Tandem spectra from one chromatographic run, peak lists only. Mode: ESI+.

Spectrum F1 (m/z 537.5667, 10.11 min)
|| mz || norm. int. [%] ||
|| 171.1111 || 8 ||
|| 183.0731 || 11 ||
|| 199.0720 || 22 ||
|| 215.0744 || 10 ||
|| 243.0766 || 19 ||
|| 271.1371 || 20 ||
|| 287.1313 || 51 ||
|| 303.1768 || 10 ||
|| 331.1282 || 13 ||
|| 365.2407 || 8 ||
|| 425.1574 || 100 ||
|| 426.2585 || 16 ||
|| 439.1664 || 10 ||
|| 465.1853 || 36 ||

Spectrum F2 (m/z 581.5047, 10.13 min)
|| mz || norm. int. [%] ||
|| 243.1015 || 16 ||
|| 271.1210 || 12 ||
|| 301.1388 || 100 ||
|| 302.1167 || 32 ||
|| 303.1159 || 11 ||
|| 331.1290 || 24 ||
|| 347.0637 || 8 ||
|| 407.1530 || 9 ||
|| 469.2179 || 39 ||
|| 470.2108 || 9 ||
|| 509.1971 || 23 ||
|| 536.1622 || 8 ||
|| 563.1734 || 8 ||
|| 564.3268 || 11 ||

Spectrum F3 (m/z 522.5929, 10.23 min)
|| mz || norm. int. [%] ||
|| 184.0337 || 41 ||
|| 351.0323 || 5 ||
|| 504.2998 || 100 ||
|| 505.3097 || 27 ||

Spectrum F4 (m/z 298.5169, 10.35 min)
|| mz || norm. int. [%] ||
|| 133.1399 || 22 ||
|| 149.1773 || 19 ||
|| 151.0841 || 8 ||
|| 152.1157 || 24 ||
|| 169.1775 || 16 ||
|| 186.9895 || 8 ||
|| 202.8645 || 5 ||
|| 233.0830 || 5 ||
|| 261.2389 || 7 ||
|| 270.2303 || 100 ||
|| 276.2092 || 12 ||
|| 280.8965 || 23 ||
|| 281.1172 || 21 ||
|| 281.9894 || 7 ||

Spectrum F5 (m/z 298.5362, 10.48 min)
|| mz || norm. int. [%] ||
|| 107.0645 || 14 ||
|| 123.1480 || 12 ||
|| 151.0843 || 19 ||
|| 161.1468 || 22 ||
|| 163.1156 || 33 ||
|| 181.2086 || 11 ||
|| 185.9348 || 25 ||
|| 189.1478 || 21 ||
|| 191.8658 || 18 ||
|| 219.0440 || 16 ||
|| 238.0847 || 13 ||
|| 269.0906 || 56 ||
|| 279.0635 || 100 ||
|| 280.2372 || 78 ||

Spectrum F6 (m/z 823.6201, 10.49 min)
|| mz || norm. int. [%] ||
|| 369.1300 || 20 ||
|| 423.1412 || 33 ||
|| 477.1697 || 29 ||
|| 569.2419 || 29 ||
|| 570.2115 || 19 ||
|| 623.2004 || 100 ||
|| 624.1930 || 81 ||
|| 677.1828 || 21 ||
|| 678.3437 || 22 ||
|| 695.2938 || 19 ||
|| 751.2651 || 89 ||
|| 752.3401 || 31 ||
|| 769.2883 || 53 ||
|| 770.2410 || 53 ||

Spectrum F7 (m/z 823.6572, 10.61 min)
|| mz || norm. int. [%] ||
|| 439.2092 || 53 ||
|| 487.1316 || 67 ||
|| 569.1682 || 79 ||
|| 623.2182 || 72 ||
|| 679.0522 || 72 ||
|| 719.3031 || 51 ||
|| 734.2632 || 55 ||
|| 776.0201 || 73 ||
|| 804.3494 || 100 ||
|| 805.9296 || 93 ||
|| 806.3708 || 60 ||
|| 807.4531 || 53 ||
|| 815.7084 || 89 ||
|| 821.3878 || 75 ||

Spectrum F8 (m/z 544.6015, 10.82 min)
|| mz || norm. int. [%] ||
|| 173.1648 || 6 ||
|| 175.1168 || 10 ||
|| 189.2366 || 6 ||
|| 269.1639 || 5 ||
|| 335.1791 || 5 ||
|| 375.3204 || 6 ||
|| 377.3183 || 100 ||
|| 378.2996 || 23 ||
|| 393.2609 || 20 ||
|| 394.2981 || 7 ||
|| 411.2836 || 23 ||
|| 412.3929 || 5 ||
|| 526.3069 || 10 ||
|| 529.3112 || 20 ||

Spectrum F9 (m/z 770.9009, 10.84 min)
|| mz || norm. int. [%] ||
|| 222.0548 || 7 ||
|| 372.0651 || 12 ||
|| 390.0689 || 12 ||
|| 432.0960 || 100 ||
|| 433.0552 || 23 ||
|| 752.2758 || 10 ||
|| 753.3145 || 7 ||

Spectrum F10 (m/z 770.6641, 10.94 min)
|| mz || norm. int. [%] ||
|| 222.0324 || 6 ||
|| 334.1286 || 7 ||
|| 352.1405 || 7 ||
|| 372.0748 || 10 ||
|| 390.1104 || 7 ||
|| 432.1239 || 68 ||
|| 433.0966 || 10 ||
|| 542.3306 || 19 ||
|| 560.2163 || 7 ||
|| 710.3458 || 13 ||
|| 751.5128 || 6 ||
|| 752.3380 || 100 ||
|| 753.3187 || 48 ||
|| 768.4406 || 6 ||

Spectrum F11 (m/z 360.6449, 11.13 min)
|| mz || norm. int. [%] ||
|| 268.2852 || 100 ||
|| 269.3021 || 21 ||
|| 341.1480 || 4 ||
|| 341.3827 || 7 ||

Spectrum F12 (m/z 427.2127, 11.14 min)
|| mz || norm. int. [%] ||
|| 281.1100 || 9 ||
|| 303.1631 || 4 ||
|| 311.2801 || 15 ||
|| 365.1787 || 100 ||
|| 366.1577 || 26 ||
|| 367.1064 || 4 ||
|| 389.2234 || 6 ||
|| 407.2246 || 20 ||
|| 408.2467 || 10 ||
|| 409.2726 || 12 ||

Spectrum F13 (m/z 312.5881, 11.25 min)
|| mz || norm. int. [%] ||
|| 157.0870 || 62 ||
|| 160.9817 || 100 ||
|| 169.0238 || 37 ||
|| 172.1845 || 44 ||
|| 195.0945 || 50 ||
|| 209.9905 || 40 ||
|| 220.1159 || 44 ||
|| 220.9595 || 56 ||
|| 226.9354 || 43 ||
|| 239.1397 || 69 ||
|| 266.1779 || 42 ||
|| 293.1721 || 80 ||
|| 293.8533 || 57 ||
|| 296.2986 || 43 ||

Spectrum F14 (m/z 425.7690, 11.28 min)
|| mz || norm. int. [%] ||
|| 227.0514 || 9 ||
|| 281.0697 || 12 ||
|| 301.1236 || 8 ||
|| 337.1999 || 8 ||
|| 365.2124 || 64 ||
|| 366.1772 || 8 ||
|| 379.2267 || 16 ||
|| 389.2122 || 8 ||
|| 397.2703 || 7 ||
|| 406.2858 || 23 ||
|| 407.2557 || 100 ||
|| 407.9188 || 7 ||
|| 408.3201 || 17 ||
|| 409.3170 || 13 ||

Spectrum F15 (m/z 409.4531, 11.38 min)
|| mz || norm. int. [%] ||
|| 195.1180 || 13 ||
|| 213.1064 || 42 ||
|| 249.1201 || 9 ||
|| 263.1465 || 13 ||
|| 265.1655 || 14 ||
|| 267.1765 || 100 ||
|| 268.1672 || 31 ||
|| 295.1725 || 17 ||
|| 307.1820 || 12 ||
|| 309.1839 || 50 ||
|| 310.2201 || 12 ||
|| 321.2112 || 47 ||
|| 322.1663 || 11 ||
|| 391.2648 || 24 ||

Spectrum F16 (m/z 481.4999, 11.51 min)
|| mz || norm. int. [%] ||
|| 283.1326 || 11 ||
|| 355.2177 || 100 ||
|| 356.1812 || 19 ||
|| 465.3128 || 10 ||

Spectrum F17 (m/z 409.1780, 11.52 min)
|| mz || norm. int. [%] ||
|| 267.1308 || 82 ||
|| 268.1304 || 26 ||
|| 283.1597 || 18 ||
|| 307.2219 || 11 ||
|| 309.2462 || 10 ||
|| 321.1415 || 10 ||
|| 334.0768 || 100 ||
|| 335.1279 || 54 ||
|| 378.1363 || 52 ||
|| 381.2795 || 10 ||
|| 389.2036 || 25 ||
|| 390.1936 || 18 ||
|| 391.2602 || 43 ||
|| 392.2086 || 14 ||

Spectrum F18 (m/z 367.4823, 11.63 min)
|| mz || norm. int. [%] ||
|| 157.1455 || 12 ||
|| 187.1536 || 13 ||
|| 201.1516 || 10 ||
|| 225.1488 || 16 ||
|| 227.1530 || 100 ||
|| 228.1656 || 41 ||
|| 229.1477 || 47 ||
|| 251.1423 || 17 ||
|| 253.1791 || 19 ||
|| 307.1457 || 12 ||
|| 321.2192 || 57 ||
|| 322.2194 || 26 ||
|| 349.1912 || 18 ||
|| 350.2617 || 10 ||

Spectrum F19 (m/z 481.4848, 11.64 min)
|| mz || norm. int. [%] ||
|| 283.0563 || 13 ||
|| 283.2119 || 8 ||
|| 284.1553 || 6 ||
|| 354.1631 || 6 ||
|| 355.2047 || 100 ||
|| 356.1863 || 16 ||
|| 371.1868 || 6 ||
|| 372.1965 || 20 ||
|| 440.1757 || 7 ||
|| 462.2945 || 5 ||
|| 463.2615 || 8 ||
|| 464.6794 || 8 ||
|| 465.2257 || 26 ||
|| 466.3458 || 6 ||

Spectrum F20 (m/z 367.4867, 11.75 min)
|| mz || norm. int. [%] ||
|| 157.1442 || 18 ||
|| 187.1621 || 26 ||
|| 225.1462 || 21 ||
|| 227.1561 || 100 ||
|| 228.1451 || 15 ||
|| 229.1732 || 44 ||
|| 239.1695 || 15 ||
|| 251.1700 || 14 ||
|| 253.1490 || 20 ||
|| 271.0803 || 13 ||
|| 307.1823 || 27 ||
|| 321.1844 || 74 ||
|| 322.2637 || 14 ||
|| 349.1953 || 37 ||

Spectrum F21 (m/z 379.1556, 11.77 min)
|| mz || norm. int. [%] ||
|| 145.1726 || 32 ||
|| 157.0977 || 21 ||
|| 159.1522 || 17 ||
|| 199.1273 || 27 ||
|| 213.0931 || 16 ||
|| 239.1078 || 27 ||
|| 253.1677 || 94 ||
|| 254.2150 || 18 ||
|| 269.2120 || 16 ||
|| 281.1981 || 20 ||
|| 293.1915 || 29 ||
|| 295.2463 || 100 ||
|| 296.2071 || 20 ||
|| 309.2226 || 78 ||

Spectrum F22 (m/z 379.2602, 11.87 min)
|| mz || norm. int. [%] ||
|| 159.1012 || 33 ||
|| 171.1318 || 47 ||
|| 195.0898 || 92 ||
|| 213.0927 || 38 ||
|| 251.1497 || 60 ||
|| 252.1054 || 27 ||
|| 253.1854 || 67 ||
|| 267.0991 || 30 ||
|| 293.1803 || 100 ||
|| 295.2074 || 29 ||
|| 307.2531 || 42 ||
|| 309.2545 || 38 ||
|| 332.1733 || 36 ||
|| 361.3412 || 32 ||

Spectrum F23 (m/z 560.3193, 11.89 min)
|| mz || norm. int. [%] ||
|| 332.1171 || 18 ||
|| 381.3133 || 22 ||
|| 383.3494 || 21 ||
|| 391.2456 || 45 ||
|| 393.2336 || 26 ||
|| 401.2570 || 19 ||
|| 409.1783 || 26 ||
|| 427.2669 || 94 ||
|| 428.2235 || 24 ||
|| 516.2197 || 21 ||
|| 541.3595 || 16 ||
|| 541.9241 || 17 ||
|| 542.2936 || 100 ||
|| 543.2985 || 60 ||

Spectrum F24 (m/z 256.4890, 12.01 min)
|| mz || norm. int. [%] ||
|| 102.1203 || 44 ||
|| 130.1061 || 23 ||
|| 157.1689 || 24 ||
|| 172.1667 || 14 ||
|| 175.1326 || 12 ||
|| 185.1466 || 21 ||
|| 186.1465 || 13 ||
|| 199.1298 || 15 ||
|| 219.0641 || 55 ||
|| 220.1300 || 20 ||
|| 233.8452 || 39 ||
|| 237.1853 || 100 ||
|| 238.2903 || 16 ||
|| 241.7807 || 12 ||

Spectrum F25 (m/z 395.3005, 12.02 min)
|| mz || norm. int. [%] ||
|| 251.1889 || 29 ||
|| 269.1580 || 40 ||
|| 271.1390 || 12 ||
|| 293.2190 || 35 ||
|| 294.2084 || 10 ||
|| 307.2418 || 17 ||
|| 311.1828 || 100 ||
|| 312.1735 || 22 ||
|| 325.2021 || 20 ||
|| 335.2573 || 9 ||
|| 375.2980 || 10 ||
|| 376.3801 || 10 ||
|| 377.2995 || 76 ||
|| 378.2931 || 24 ||

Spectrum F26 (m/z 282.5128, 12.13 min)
|| mz || norm. int. [%] ||
|| 109.1228 || 8 ||
|| 121.1323 || 11 ||
|| 135.1452 || 15 ||
|| 149.1419 || 13 ||
|| 151.1655 || 7 ||
|| 163.1308 || 15 ||
|| 165.1507 || 7 ||
|| 167.2031 || 8 ||
|| 177.1925 || 9 ||
|| 226.1582 || 6 ||
|| 247.2225 || 100 ||
|| 248.2249 || 22 ||
|| 265.2280 || 86 ||
|| 266.1680 || 12 ||

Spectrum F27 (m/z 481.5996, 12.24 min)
|| mz || norm. int. [%] ||
|| 355.1863 || 100 ||
|| 356.2009 || 31 ||
|| 407.1595 || 7 ||
|| 409.1815 || 6 ||
|| 453.3377 || 36 ||
|| 463.1747 || 4 ||

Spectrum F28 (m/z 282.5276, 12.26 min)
|| mz || norm. int. [%] ||
|| 135.1562 || 18 ||
|| 149.1517 || 14 ||
|| 151.1436 || 4 ||
|| 163.1501 || 14 ||
|| 177.1537 || 10 ||
|| 191.1977 || 10 ||
|| 198.2073 || 5 ||
|| 247.2398 || 97 ||
|| 263.2442 || 11 ||
|| 264.2929 || 5 ||
|| 265.2253 || 100 ||

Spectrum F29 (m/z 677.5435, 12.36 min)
|| mz || norm. int. [%] ||
|| 334.0732 || 39 ||
|| 345.1120 || 36 ||
|| 395.1632 || 43 ||
|| 413.1416 || 40 ||
|| 466.4883 || 35 ||
|| 563.2837 || 53 ||
|| 615.1639 || 38 ||
|| 617.3300 || 45 ||
|| 657.4766 || 67 ||
|| 658.5156 || 51 ||
|| 659.2582 || 100 ||
|| 660.3874 || 71 ||
|| 668.3047 || 35 ||
|| 675.3503 || 88 ||

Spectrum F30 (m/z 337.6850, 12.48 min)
|| mz || norm. int. [%] ||
|| 169.0174 || 21 ||
|| 170.9672 || 46 ||
|| 184.9721 || 70 ||
|| 188.9327 || 17 ||
|| 199.0085 || 53 ||
|| 210.9998 || 28 ||
|| 213.0141 || 33 ||
|| 224.9800 || 100 ||
|| 227.0243 || 17 ||
|| 239.0450 || 98 ||
|| 253.0817 || 34 ||
|| 265.1905 || 31 ||
|| 267.0163 || 32 ||
|| 333.0557 || 19 ||

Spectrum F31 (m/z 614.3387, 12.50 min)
|| mz || norm. int. [%] ||
|| 332.1733 || 22 ||
|| 334.1300 || 100 ||
|| 335.1476 || 24 ||
|| 379.2837 || 45 ||
|| 413.2041 || 21 ||
|| 415.2245 || 35 ||
|| 578.4606 || 20 ||
|| 594.4468 || 18 ||
|| 595.1495 || 52 ||
|| 595.3771 || 23 ||
|| 595.8571 || 17 ||
|| 596.2852 || 55 ||
|| 597.3049 || 74 ||
|| 612.2941 || 26 ||

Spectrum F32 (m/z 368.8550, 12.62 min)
|| mz || norm. int. [%] ||
|| 173.1904 || 20 ||
|| 229.1907 || 31 ||
|| 239.0895 || 15 ||
|| 271.9913 || 23 ||
|| 321.9634 || 14 ||
|| 324.3787 || 100 ||
|| 325.3249 || 31 ||
|| 325.9600 || 16 ||
|| 327.0574 || 43 ||
|| 344.8388 || 19 ||
|| 345.9628 || 14 ||
|| 349.0522 || 24 ||
|| 351.1354 || 18 ||
|| 352.0484 || 17 ||

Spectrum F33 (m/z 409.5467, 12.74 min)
|| mz || norm. int. [%] ||
|| 209.1422 || 16 ||
|| 223.1260 || 14 ||
|| 227.1027 || 14 ||
|| 249.1391 || 15 ||
|| 265.1161 || 21 ||
|| 267.1796 || 50 ||
|| 283.1966 || 31 ||
|| 284.1512 || 94 ||
|| 285.1570 || 100 ||
|| 351.1989 || 17 ||
|| 365.2784 || 25 ||
|| 391.2615 || 78 ||
|| 392.2735 || 25 ||
|| 393.2323 || 14 ||

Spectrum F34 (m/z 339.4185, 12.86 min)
|| mz || norm. int. [%] ||
|| 171.1033 || 6 ||
|| 177.1793 || 5 ||
|| 199.1017 || 6 ||
|| 213.1402 || 8 ||
|| 223.1335 || 8 ||
|| 227.1763 || 5 ||
|| 241.1560 || 8 ||
|| 251.2700 || 5 ||
|| 255.1904 || 9 ||
|| 269.1899 || 9 ||
|| 303.2561 || 31 ||
|| 304.2425 || 7 ||
|| 321.2752 || 100 ||
|| 322.2968 || 18 ||

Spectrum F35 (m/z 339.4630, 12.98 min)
|| mz || norm. int. [%] ||
|| 169.1483 || 13 ||
|| 190.8656 || 11 ||
|| 211.1157 || 11 ||
|| 237.1425 || 11 ||
|| 255.2403 || 16 ||
|| 265.3342 || 12 ||
|| 268.2093 || 19 ||
|| 283.1032 || 11 ||
|| 303.2991 || 64 ||
|| 305.1781 || 14 ||
|| 321.1711 || 100 ||
|| 321.3088 || 25 ||
|| 322.2067 || 17 ||
|| 334.0532 || 14 ||

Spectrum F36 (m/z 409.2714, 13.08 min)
|| mz || norm. int. [%] ||
|| 227.0930 || 29 ||
|| 255.0776 || 29 ||
|| 265.1279 || 50 ||
|| 267.1559 || 76 ||
|| 268.1744 || 89 ||
|| 269.1676 || 36 ||
|| 281.1632 || 28 ||
|| 283.1928 || 100 ||
|| 284.1431 || 50 ||
|| 285.1064 || 36 ||
|| 365.1810 || 48 ||
|| 366.2933 || 71 ||
|| 391.2372 || 58 ||
|| 392.2233 || 36 ||

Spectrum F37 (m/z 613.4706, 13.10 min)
|| mz || norm. int. [%] ||
|| 331.1323 || 100 ||
|| 332.1310 || 11 ||
|| 335.1591 || 50 ||
|| 356.2765 || 9 ||
|| 415.1374 || 12 ||
|| 525.3455 || 20 ||
|| 543.2721 || 10 ||
|| 572.9463 || 10 ||
|| 594.2450 || 9 ||
|| 595.3136 || 16 ||
|| 596.2985 || 11 ||
|| 596.5496 || 11 ||
|| 597.3027 || 10 ||
|| 609.8210 || 10 ||

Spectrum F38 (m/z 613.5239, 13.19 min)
|| mz || norm. int. [%] ||
|| 305.2930 || 68 ||
|| 306.2410 || 41 ||
|| 307.3341 || 37 ||
|| 317.2068 || 35 ||
|| 331.1297 || 82 ||
|| 356.3296 || 41 ||
|| 415.1493 || 73 ||
|| 427.2899 || 28 ||
|| 539.3315 || 30 ||
|| 594.2753 || 40 ||
|| 595.3262 || 66 ||
|| 596.3260 || 51 ||
|| 597.3441 || 100 ||
|| 611.3148 || 33 ||

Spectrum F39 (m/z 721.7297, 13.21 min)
|| mz || norm. int. [%] ||
|| 397.2343 || 60 ||
|| 398.2614 || 13 ||
|| 685.3958 || 7 ||
|| 702.8954 || 4 ||
|| 703.4319 || 5 ||
|| 704.2823 || 6 ||
|| 705.3774 || 6 ||
|| 719.4598 || 100 ||

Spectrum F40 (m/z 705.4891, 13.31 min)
|| mz || norm. int. [%] ||
|| 439.2706 || 9 ||
|| 667.5150 || 6 ||
|| 669.4491 || 100 ||
|| 670.4415 || 33 ||
|| 671.3776 || 7 ||
|| 703.3950 || 9 ||

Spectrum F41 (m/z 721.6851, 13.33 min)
|| mz || norm. int. [%] ||
|| 397.2699 || 100 ||
|| 398.2419 || 24 ||
|| 399.2081 || 5 ||
|| 439.2400 || 6 ||
|| 658.3795 || 5 ||
|| 685.3577 || 7 ||
|| 701.5284 || 6 ||
|| 702.5361 || 5 ||
|| 703.2483 || 5 ||
|| 703.5977 || 6 ||
|| 704.2856 || 7 ||
|| 705.2626 || 4 ||
|| 719.4595 || 49 ||

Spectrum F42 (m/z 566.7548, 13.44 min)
|| mz || norm. int. [%] ||
|| 341.3088 || 67 ||
|| 342.3326 || 15 ||
|| 385.7324 || 7 ||
|| 387.2434 || 100 ||
|| 387.7154 || 35 ||
|| 388.2023 || 40 ||
|| 388.6948 || 25 ||
|| 389.1762 || 5 ||
|| 415.1963 || 5 ||
|| 507.2181 || 5 ||
|| 509.2313 || 5 ||

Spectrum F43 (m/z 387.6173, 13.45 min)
|| mz || norm. int. [%] ||
|| 109.0489 || 6 ||
|| 123.1671 || 5 ||
|| 137.1660 || 4 ||
|| 241.0222 || 12 ||
|| 243.0058 || 6 ||
|| 246.9866 || 5 ||
|| 254.1281 || 22 ||
|| 255.1041 || 5 ||
|| 267.2170 || 7 ||
|| 341.2780 || 100 ||
|| 342.2852 || 21 ||

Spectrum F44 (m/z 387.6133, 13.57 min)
|| mz || norm. int. [%] ||
|| 237.1173 || 29 ||
|| 240.9575 || 22 ||
|| 246.9644 || 20 ||
|| 254.0736 || 24 ||
|| 263.1260 || 16 ||
|| 275.1817 || 16 ||
|| 299.1170 || 21 ||
|| 316.1326 || 48 ||
|| 325.2742 || 15 ||
|| 341.3250 || 100 ||
|| 342.2051 || 15 ||
|| 343.1416 || 32 ||
|| 368.1238 || 14 ||
|| 371.2568 || 21 ||

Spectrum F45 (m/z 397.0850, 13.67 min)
|| mz || norm. int. [%] ||
|| 241.1126 || 8 ||
|| 251.1505 || 13 ||
|| 269.1807 || 24 ||
|| 270.1949 || 9 ||
|| 271.2256 || 13 ||
|| 293.2177 || 29 ||
|| 294.1658 || 6 ||
|| 307.2336 || 14 ||
|| 311.1985 || 100 ||
|| 312.2065 || 22 ||
|| 325.2310 || 14 ||
|| 377.2908 || 71 ||
|| 378.2794 || 21 ||
|| 379.1394 || 6 ||

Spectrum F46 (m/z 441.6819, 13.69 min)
|| mz || norm. int. [%] ||
|| 145.0632 || 33 ||
|| 163.0456 || 26 ||
|| 189.1711 || 35 ||
|| 233.1517 || 31 ||
|| 235.1045 || 28 ||
|| 261.1517 || 26 ||
|| 285.3046 || 33 ||
|| 288.1705 || 27 ||
|| 309.1678 || 30 ||
|| 399.1013 || 30 ||
|| 422.3993 || 32 ||
|| 423.2992 || 100 ||
|| 424.2734 || 35 ||
|| 425.3640 || 43 ||

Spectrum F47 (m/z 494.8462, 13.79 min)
|| mz || norm. int. [%] ||
|| 242.2675 || 9 ||
|| 270.2980 || 100 ||
|| 271.2767 || 16 ||
|| 298.3366 || 20 ||
|| 413.3560 || 8 ||

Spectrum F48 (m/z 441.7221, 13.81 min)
|| mz || norm. int. [%] ||
|| 300.2181 || 24 ||
|| 314.1741 || 29 ||
|| 315.2430 || 46 ||
|| 337.1332 || 29 ||
|| 345.1907 || 49 ||
|| 382.2871 || 25 ||
|| 399.1761 || 62 ||
|| 405.1882 || 25 ||
|| 410.2510 || 56 ||
|| 419.8662 || 26 ||
|| 422.2637 || 32 ||
|| 423.2609 || 100 ||
|| 424.2985 || 51 ||
|| 425.2929 || 35 ||

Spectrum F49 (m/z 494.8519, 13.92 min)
|| mz || norm. int. [%] ||
|| 242.3003 || 12 ||
|| 270.3340 || 100 ||
|| 283.0923 || 17 ||
|| 298.3621 || 23 ||
|| 337.0779 || 15 ||
|| 381.2409 || 11 ||
|| 413.3033 || 53 ||
|| 414.2121 || 12 ||
|| 433.3667 || 10 ||
|| 439.2351 || 10 ||
|| 449.2864 || 16 ||
|| 477.3347 || 17 ||
|| 479.2788 || 11 ||
|| 493.1964 || 26 ||

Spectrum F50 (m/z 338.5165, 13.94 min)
|| mz || norm. int. [%] ||
|| 106.1435 || 18 ||
|| 127.9281 || 7 ||
|| 133.0755 || 5 ||
|| 134.1120 || 100 ||
|| 170.1476 || 5 ||
|| 181.1810 || 5 ||
|| 224.9184 || 5 ||
|| 226.1426 || 7 ||
|| 266.1731 || 33 ||
|| 267.1989 || 84 ||
|| 268.1785 || 9 ||
|| 268.3317 || 8 ||
|| 269.0219 || 5 ||
|| 282.3457 || 7 ||

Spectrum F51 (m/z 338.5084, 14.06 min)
|| mz || norm. int. [%] ||
|| 106.1347 || 13 ||
|| 134.0763 || 100 ||
|| 162.1764 || 16 ||
|| 170.0857 || 20 ||
|| 204.8050 || 12 ||
|| 210.9920 || 10 ||
|| 239.0516 || 15 ||
|| 266.2349 || 66 ||
|| 267.1817 || 61 ||
|| 279.2743 || 16 ||
|| 303.3724 || 38 ||
|| 319.2186 || 14 ||
|| 321.3537 || 22 ||
|| 322.3576 || 15 ||

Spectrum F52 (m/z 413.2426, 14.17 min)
|| mz || norm. int. [%] ||
|| 188.9851 || 7 ||
|| 201.0919 || 4 ||
|| 259.1486 || 6 ||
|| 267.1443 || 5 ||
|| 268.1463 || 9 ||
|| 269.1419 || 16 ||
|| 283.2253 || 6 ||
|| 287.1561 || 5 ||
|| 301.0702 || 17 ||
|| 335.2572 || 8 ||
|| 393.2910 || 100 ||
|| 394.2950 || 38 ||
|| 395.2793 || 7 ||

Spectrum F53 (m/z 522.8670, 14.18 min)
|| mz || norm. int. [%] ||
|| 270.2942 || 68 ||
|| 271.2401 || 21 ||
|| 298.3386 || 100 ||
|| 299.3375 || 15 ||
|| 368.1263 || 6 ||
|| 503.3763 || 10 ||

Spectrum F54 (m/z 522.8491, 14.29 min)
|| mz || norm. int. [%] ||
|| 271.2793 || 8 ||
|| 283.2792 || 7 ||
|| 285.1940 || 9 ||
|| 298.3070 || 100 ||
|| 349.1264 || 6 ||
|| 351.1105 || 9 ||
|| 367.1626 || 7 ||
|| 449.3777 || 7 ||
|| 477.3246 || 18 ||
|| 479.3488 || 6 ||
|| 482.1718 || 7 ||
|| 504.2762 || 6 ||
|| 505.4330 || 7 ||
|| 506.2741 || 8 ||

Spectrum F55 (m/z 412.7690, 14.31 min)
|| mz || norm. int. [%] ||
|| 170.9743 || 14 ||
|| 187.0665 || 11 ||
|| 189.0179 || 16 ||
|| 233.1088 || 8 ||
|| 298.1372 || 14 ||
|| 299.2161 || 30 ||
|| 301.0864 || 100 ||
|| 343.0880 || 8 ||
|| 355.2699 || 9 ||
|| 357.1781 || 8 ||
|| 367.1997 || 13 ||
|| 393.2653 || 49 ||
|| 394.2994 || 35 ||
|| 395.2384 || 15 ||

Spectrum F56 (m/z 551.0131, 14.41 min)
|| mz || norm. int. [%] ||
|| 298.3364 || 100 ||

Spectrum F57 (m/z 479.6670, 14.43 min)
|| mz || norm. int. [%] ||
|| 197.1171 || 100 ||
|| 198.0717 || 11 ||
|| 239.0824 || 10 ||
|| 240.2312 || 9 ||
|| 265.2858 || 19 ||
|| 349.1802 || 11 ||
|| 353.1750 || 12 ||
|| 433.3069 || 12 ||
|| 435.1040 || 12 ||
|| 439.1581 || 14 ||
|| 443.1508 || 9 ||
|| 460.1980 || 13 ||
|| 461.2875 || 15 ||
|| 462.3889 || 15 ||

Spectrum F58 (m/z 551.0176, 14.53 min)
|| mz || norm. int. [%] ||
|| 298.3481 || 100 ||
|| 299.3737 || 18 ||

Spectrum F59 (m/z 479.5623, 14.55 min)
|| mz || norm. int. [%] ||
|| 197.0903 || 100 ||
|| 210.1461 || 26 ||
|| 239.0854 || 37 ||
|| 265.2159 || 30 ||
|| 283.1651 || 28 ||
|| 433.2140 || 30 ||
|| 435.1564 || 42 ||
|| 436.2905 || 40 ||
|| 439.2399 || 46 ||
|| 458.8267 || 31 ||
|| 460.2414 || 40 ||
|| 461.2314 || 55 ||
|| 463.3338 || 59 ||
|| 469.7094 || 32 ||

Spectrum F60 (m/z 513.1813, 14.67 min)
|| mz || norm. int. [%] ||
|| 185.0846 || 7 ||
|| 197.1264 || 11 ||
|| 216.0688 || 5 ||
|| 255.1322 || 61 ||
|| 256.1650 || 28 ||
|| 284.1548 || 5 ||
|| 327.0612 || 8 ||
|| 344.1836 || 7 ||
|| 454.3079 || 6 ||
|| 458.1216 || 13 ||
|| 477.3884 || 6 ||
|| 495.3002 || 17 ||
|| 497.2682 || 7 ||
|| 511.3699 || 100 ||

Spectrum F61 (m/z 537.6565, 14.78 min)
|| mz || norm. int. [%] ||
|| 197.1034 || 14 ||
|| 213.0737 || 6 ||
|| 255.0931 || 100 ||
|| 256.1180 || 11 ||
|| 491.4119 || 6 ||
|| 497.2495 || 7 ||

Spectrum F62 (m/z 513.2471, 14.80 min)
|| mz || norm. int. [%] ||
|| 233.0635 || 14 ||
|| 255.1523 || 53 ||
|| 256.3004 || 40 ||
|| 283.1615 || 28 ||
|| 315.0818 || 16 ||
|| 327.1653 || 53 ||
|| 458.1237 || 35 ||
|| 469.2602 || 14 ||
|| 471.1873 || 20 ||
|| 477.3108 || 18 ||
|| 495.3370 || 59 ||
|| 496.2816 || 27 ||
|| 497.3402 || 14 ||
|| 511.3302 || 100 ||

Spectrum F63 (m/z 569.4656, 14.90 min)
|| mz || norm. int. [%] ||
|| 213.0698 || 6 ||
|| 255.1648 || 31 ||
|| 256.1547 || 8 ||
|| 271.1355 || 21 ||
|| 312.3369 || 13 ||
|| 313.1788 || 100 ||
|| 314.1896 || 17 ||
|| 371.1757 || 7 ||
|| 550.5273 || 5 ||
|| 567.4150 || 6 ||

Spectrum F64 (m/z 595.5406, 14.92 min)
|| mz || norm. int. [%] ||
|| 255.1514 || 22 ||
|| 271.1634 || 17 ||
|| 313.1816 || 100 ||
|| 314.1652 || 13 ||

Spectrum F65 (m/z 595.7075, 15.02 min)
|| mz || norm. int. [%] ||
|| 255.1320 || 25 ||
|| 256.0656 || 4 ||
|| 271.1174 || 18 ||
|| 313.1604 || 100 ||
|| 314.1593 || 15 ||

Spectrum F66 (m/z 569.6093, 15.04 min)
|| mz || norm. int. [%] ||
|| 255.1111 || 33 ||
|| 271.1088 || 20 ||
|| 284.3469 || 6 ||
|| 312.3700 || 25 ||
|| 313.1544 || 100 ||
|| 314.2423 || 18 ||
|| 371.1896 || 53 ||
|| 372.2037 || 10 ||
|| 522.6385 || 6 ||
|| 523.3334 || 9 ||
|| 550.4910 || 13 ||
|| 551.4166 || 23 ||
|| 553.1075 || 9 ||
|| 553.3332 || 16 ||

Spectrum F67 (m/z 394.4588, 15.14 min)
|| mz || norm. int. [%] ||
|| 134.1566 || 100 ||
|| 135.1372 || 10 ||
|| 282.1894 || 8 ||
|| 322.2405 || 27 ||
|| 323.2387 || 41 ||
|| 324.2288 || 6 ||

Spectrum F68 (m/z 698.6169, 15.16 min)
|| mz || norm. int. [%] ||
|| 371.1760 || 22 ||
|| 372.2141 || 7 ||
|| 387.1749 || 7 ||
|| 429.2845 || 100 ||
|| 430.2514 || 34 ||
|| 431.3048 || 7 ||
|| 501.3945 || 16 ||
|| 502.2986 || 9 ||
|| 519.3499 || 15 ||
|| 541.3950 || 7 ||
|| 653.3645 || 12 ||
|| 679.4852 || 8 ||
|| 681.3289 || 10 ||
|| 696.4672 || 20 ||

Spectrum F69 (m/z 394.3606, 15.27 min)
|| mz || norm. int. [%] ||
|| 134.1240 || 45 ||
|| 199.0700 || 6 ||
|| 211.1347 || 10 ||
|| 225.1599 || 10 ||
|| 267.1439 || 24 ||
|| 268.1538 || 100 ||
|| 269.1589 || 36 ||
|| 283.2037 || 6 ||
|| 291.1837 || 7 ||
|| 309.2206 || 8 ||
|| 322.2490 || 8 ||
|| 323.1875 || 24 ||
|| 335.2284 || 9 ||
|| 336.2373 || 7 ||

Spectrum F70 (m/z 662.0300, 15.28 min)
|| mz || norm. int. [%] ||
|| 405.2061 || 16 ||
|| 406.2796 || 4 ||
|| 489.3212 || 49 ||
|| 490.3074 || 14 ||
|| 495.2663 || 16 ||
|| 551.2408 || 75 ||
|| 607.2933 || 100 ||

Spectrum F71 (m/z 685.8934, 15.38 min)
|| mz || norm. int. [%] ||
|| 413.3063 || 100 ||
|| 418.3654 || 31 ||
|| 429.3310 || 38 ||
|| 430.3031 || 91 ||
|| 513.3342 || 46 ||
|| 515.3958 || 65 ||
|| 516.3984 || 40 ||
|| 529.2715 || 32 ||
|| 553.3673 || 84 ||
|| 600.2721 || 36 ||
|| 626.5861 || 66 ||
|| 651.6508 || 91 ||
|| 669.3967 || 54 ||
|| 683.4305 || 88 ||

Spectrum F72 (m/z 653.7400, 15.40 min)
|| mz || norm. int. [%] ||
|| 271.1351 || 8 ||
|| 313.2023 || 27 ||
|| 314.1688 || 9 ||
|| 329.1739 || 13 ||
|| 330.2440 || 4 ||
|| 371.1997 || 100 ||
|| 372.2256 || 21 ||
|| 373.2033 || 5 ||

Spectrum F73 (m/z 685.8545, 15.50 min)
|| mz || norm. int. [%] ||
|| 227.0845 || 12 ||
|| 313.1935 || 18 ||
|| 429.2009 || 88 ||
|| 430.0534 || 14 ||
|| 431.1942 || 29 ||
|| 453.1028 || 25 ||
|| 489.4332 || 24 ||
|| 515.3436 || 100 ||
|| 521.0219 || 31 ||
|| 543.4003 || 15 ||
|| 583.9280 || 14 ||
|| 597.5228 || 18 ||
|| 640.2923 || 22 ||
|| 651.2737 || 12 ||

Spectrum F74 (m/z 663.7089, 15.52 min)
|| mz || norm. int. [%] ||
|| 495.2366 || 13 ||
|| 496.2594 || 6 ||
|| 551.2837 || 63 ||
|| 552.2752 || 22 ||
|| 553.2410 || 5 ||
|| 607.3121 || 100 ||
|| 608.2981 || 36 ||
|| 609.3810 || 6 ||

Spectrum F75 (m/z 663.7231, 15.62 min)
|| mz || norm. int. [%] ||
|| 495.2371 || 12 ||
|| 496.2453 || 6 ||
|| 551.2780 || 62 ||
|| 552.2786 || 22 ||
|| 553.2507 || 5 ||
|| 607.2856 || 100 ||
|| 608.2687 || 35 ||
|| 609.2823 || 6 ||
|| 661.4239 || 6 ||

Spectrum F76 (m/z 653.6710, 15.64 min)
|| mz || norm. int. [%] ||
|| 271.0726 || 12 ||
|| 313.1765 || 52 ||
|| 314.1580 || 7 ||
|| 317.1783 || 7 ||
|| 329.1420 || 22 ||
|| 371.1977 || 100 ||
|| 372.2019 || 25 ||
|| 373.2001 || 7 ||
|| 467.2635 || 6 ||
|| 607.3450 || 8 ||
|| 608.3787 || 7 ||
|| 609.3679 || 9 ||
|| 619.4504 || 6 ||
|| 635.3497 || 11 ||

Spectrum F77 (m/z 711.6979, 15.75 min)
|| mz || norm. int. [%] ||
|| 329.1462 || 7 ||
|| 371.2023 || 31 ||
|| 372.2086 || 8 ||
|| 387.1958 || 18 ||
|| 388.2124 || 5 ||
|| 429.2828 || 100 ||
|| 430.2776 || 25 ||
|| 664.3416 || 9 ||

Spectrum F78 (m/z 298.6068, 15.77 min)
|| mz || norm. int. [%] ||
|| 136.1400 || 60 ||
|| 156.0533 || 91 ||
|| 194.0849 || 48 ||
|| 211.0843 || 44 ||
|| 212.2414 || 54 ||
|| 215.1471 || 51 ||
|| 251.2718 || 49 ||
|| 252.0546 || 45 ||
|| 252.9618 || 88 ||
|| 263.0843 || 44 ||
|| 269.1151 || 45 ||
|| 270.1882 || 100 ||
|| 279.9905 || 52 ||
|| 293.9594 || 100 ||

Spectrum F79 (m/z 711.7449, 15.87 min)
|| mz || norm. int. [%] ||
|| 329.2409 || 11 ||
|| 371.1941 || 29 ||
|| 372.2459 || 6 ||
|| 387.1906 || 18 ||
|| 429.2678 || 100 ||
|| 430.2705 || 28 ||
|| 431.2776 || 6 ||
|| 665.3225 || 5 ||

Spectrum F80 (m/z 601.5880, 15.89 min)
|| mz || norm. int. [%] ||
|| 283.1808 || 7 ||
|| 289.1537 || 7 ||
|| 317.2201 || 8 ||
|| 321.2518 || 15 ||
|| 349.1581 || 100 ||
|| 350.2399 || 11 ||
|| 415.2201 || 21 ||
|| 429.2449 || 7 ||
|| 473.3276 || 7 ||
|| 544.3116 || 10 ||
|| 545.2939 || 7 ||
|| 557.3699 || 12 ||
|| 583.1591 || 11 ||
|| 583.3782 || 8 ||

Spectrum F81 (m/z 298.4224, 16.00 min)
|| mz || norm. int. [%] ||
|| 100.0243 || 31 ||
|| 125.0528 || 35 ||
|| 137.1158 || 35 ||
|| 175.9907 || 44 ||
|| 225.2409 || 37 ||
|| 229.0533 || 94 ||
|| 240.1156 || 35 ||
|| 241.0846 || 30 ||
|| 252.7979 || 26 ||
|| 253.7834 || 100 ||
|| 254.9231 || 67 ||
|| 256.1910 || 26 ||
|| 268.0535 || 28 ||
|| 278.9811 || 51 ||

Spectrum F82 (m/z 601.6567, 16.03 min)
|| mz || norm. int. [%] ||
|| 291.1628 || 22 ||
|| 319.2241 || 22 ||
|| 349.1401 || 87 ||
|| 415.1465 || 100 ||
|| 459.1586 || 25 ||
|| 473.2665 || 22 ||
|| 487.2863 || 22 ||
|| 543.3246 || 33 ||
|| 554.4519 || 24 ||
|| 556.3236 || 24 ||
|| 557.3790 || 62 ||
|| 583.2272 || 58 ||
|| 584.3146 || 34 ||
|| 599.4602 || 32 ||

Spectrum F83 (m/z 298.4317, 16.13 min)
|| mz || norm. int. [%] ||
|| 125.0531 || 36 ||
|| 140.0294 || 24 ||
|| 154.1156 || 51 ||
|| 199.8968 || 46 ||
|| 250.8003 || 56 ||
|| 252.7928 || 28 ||
|| 253.1460 || 100 ||
|| 254.1363 || 50 ||
|| 254.9825 || 47 ||
|| 256.2394 || 43 ||
|| 268.8669 || 29 ||
|| 273.7093 || 24 ||
|| 279.2162 || 64 ||
|| 284.1156 || 25 ||

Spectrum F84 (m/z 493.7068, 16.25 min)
|| mz || norm. int. [%] ||
|| 269.1387 || 16 ||
|| 381.2494 || 100 ||
|| 382.2161 || 23 ||

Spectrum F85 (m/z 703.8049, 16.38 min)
|| mz || norm. int. [%] ||
|| 263.1150 || 25 ||
|| 285.0490 || 6 ||
|| 419.1475 || 53 ||
|| 420.1069 || 20 ||
|| 468.2172 || 6 ||
|| 468.3668 || 4 ||
|| 477.2033 || 6 ||
|| 569.3169 || 100 ||
|| 570.3424 || 45 ||
|| 571.2052 || 4 ||
|| 655.2735 || 4 ||
|| 685.3746 || 11 ||
|| 699.5536 || 8 ||
|| 701.4810 || 19 ||

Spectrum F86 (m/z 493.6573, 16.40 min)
|| mz || norm. int. [%] ||
|| 261.2586 || 8 ||
|| 265.2159 || 11 ||
|| 269.0828 || 12 ||
|| 352.1490 || 10 ||
|| 381.2444 || 100 ||
|| 382.2153 || 26 ||
|| 439.1178 || 10 ||
|| 447.2311 || 25 ||
|| 449.2676 || 19 ||
|| 472.2528 || 18 ||
|| 472.7723 || 12 ||
|| 474.9145 || 10 ||
|| 475.3643 || 20 ||
|| 476.4161 || 10 ||

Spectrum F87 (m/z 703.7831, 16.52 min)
|| mz || norm. int. [%] ||
|| 263.0544 || 26 ||
|| 419.1036 || 85 ||
|| 503.2466 || 71 ||
|| 517.4199 || 21 ||
|| 535.4308 || 26 ||
|| 569.2961 || 100 ||
|| 570.2552 || 26 ||
|| 577.2987 || 24 ||
|| 657.3928 || 28 ||
|| 659.3292 || 35 ||
|| 685.3753 || 30 ||
|| 686.4506 || 23 ||
|| 701.4519 || 29 ||
|| 701.7190 || 46 ||

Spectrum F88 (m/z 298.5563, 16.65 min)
|| mz || norm. int. [%] ||
|| 170.0772 || 53 ||
|| 195.1158 || 51 ||
|| 200.0215 || 33 ||
|| 239.2403 || 67 ||
|| 252.7604 || 42 ||
|| 253.1480 || 51 ||
|| 257.0477 || 55 ||
|| 258.8340 || 35 ||
|| 263.2718 || 37 ||
|| 270.1567 || 100 ||
|| 279.0300 || 51 ||
|| 280.1812 || 85 ||
|| 282.3344 || 55 ||
|| 284.9279 || 38 ||

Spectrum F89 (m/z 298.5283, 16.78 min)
|| mz || norm. int. [%] ||
|| 123.9908 || 31 ||
|| 126.9358 || 23 ||
|| 199.9002 || 58 ||
|| 220.2093 || 54 ||
|| 239.1157 || 47 ||
|| 242.3038 || 61 ||
|| 245.2716 || 24 ||
|| 251.1465 || 28 ||
|| 252.7499 || 49 ||
|| 253.1176 || 79 ||
|| 254.1256 || 56 ||
|| 254.9606 || 32 ||
|| 280.2012 || 100 ||
|| 281.1473 || 26 ||

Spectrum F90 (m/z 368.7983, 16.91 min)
|| mz || norm. int. [%] ||
|| 187.0218 || 4 ||
|| 237.0858 || 4 ||
|| 267.1917 || 5 ||
|| 324.3258 || 100 ||
|| 325.2723 || 14 ||
|| 340.1256 || 5 ||
|| 357.6573 || 4 ||
|| 358.1126 || 4 ||

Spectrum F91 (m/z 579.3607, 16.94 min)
|| mz || norm. int. [%] ||
|| 209.1214 || 10 ||
|| 295.2983 || 10 ||
|| 403.1864 || 11 ||
|| 405.1910 || 17 ||
|| 433.2612 || 8 ||
|| 463.2910 || 8 ||
|| 469.2047 || 23 ||
|| 535.2019 || 15 ||
|| 559.3953 || 13 ||
|| 560.4380 || 19 ||
|| 561.3015 || 16 ||
|| 562.3684 || 9 ||
|| 575.4451 || 9 ||
|| 577.3748 || 100 ||

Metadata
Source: Fungi
MS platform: amaZon X
Preparation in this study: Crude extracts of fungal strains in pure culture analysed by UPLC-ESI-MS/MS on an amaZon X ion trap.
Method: UPLC-ESI-MS/MS, amaZon X
Setting: root endosphere isolate
Material: crude extract of pure fungal culture
Data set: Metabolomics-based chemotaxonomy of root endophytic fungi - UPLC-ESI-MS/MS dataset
